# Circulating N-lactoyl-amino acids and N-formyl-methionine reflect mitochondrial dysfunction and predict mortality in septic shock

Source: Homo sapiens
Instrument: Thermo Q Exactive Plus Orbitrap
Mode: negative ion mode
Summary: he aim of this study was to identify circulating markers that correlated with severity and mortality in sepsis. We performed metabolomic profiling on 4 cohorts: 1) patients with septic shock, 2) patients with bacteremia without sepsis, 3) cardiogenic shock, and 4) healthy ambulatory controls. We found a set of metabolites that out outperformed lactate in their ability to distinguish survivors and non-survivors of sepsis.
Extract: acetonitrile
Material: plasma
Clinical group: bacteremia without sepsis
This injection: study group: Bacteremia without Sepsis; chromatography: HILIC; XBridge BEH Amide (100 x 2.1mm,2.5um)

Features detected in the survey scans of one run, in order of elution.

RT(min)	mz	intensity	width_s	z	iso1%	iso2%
4.90	620.082	2.0e5	5	-	-	-
4.90	477.113	1.9e5	5	-	-	-
4.90	156.053	1.7e5	16	-	-	-
4.90	189.040	1.3e5	6	-	-	-
4.90	335.650	1.3e5	7	-	-	-
4.90	351.074	1.2e5	5	-	-	-
4.90	190.100	9.2e4	7	-	-	-
4.90	678.106	8.4e4	6	-	-	-
4.90	291.109	7.9e4	5	-	-	-
4.90	90.010	7.0e4	82	-	-	-
4.90	147.118	6.5e4	7	-	-	-
4.90	84.046	6.1e4	7	-	-	-
4.90	104.036	5.9e4	5	-	-	-
4.90	171.103	5.4e4	49	-	-	-
4.90	159.030	3.5e4	11	-	-	-
4.92	257.079	5.8e5	7	-	-	-
4.92	281.067	5.2e5	6	-	-	-
4.92	329.029	4.0e5	6	-	-	-
4.92	275.032	3.2e5	5	-	-	-
4.92	134.895	2.7e5	6	-	-	-
4.92	307.047	2.4e5	6	-	-	-
4.92	286.978	1.8e5	5	-	-	-
4.92	273.000	1.8e5	6	-	-	-
4.92	150.017	1.6e5	7	-	-	-
4.92	335.023	1.4e5	5	-	-	-
4.92	339.092	1.4e5	6	-	-	-
4.92	382.094	1.2e5	5	-	-	-
4.92	333.057	1.1e5	7	-	-	-
4.92	279.060	9.3e4	4	-	-	-
4.92	136.892	7.7e4	7	-	-	-
4.92	584.175	7.0e4	8	-	-	-
4.92	313.075	6.3e4	7	-	-	-
4.92	141.023	4.6e4	13	-	-	-
4.92	158.989	4.5e4	6	-	-	-
4.92	238.093	3.8e4	16	-	-	-
4.94	255.088	8.6e5	6	1	13	-
4.94	189.092	3.6e5	7	1	14	-
4.94	188.084	1.9e5	7	-	-	-
4.94	292.140	1.6e5	12	-	-	-
4.94	334.095	1.3e5	6	-	-	-
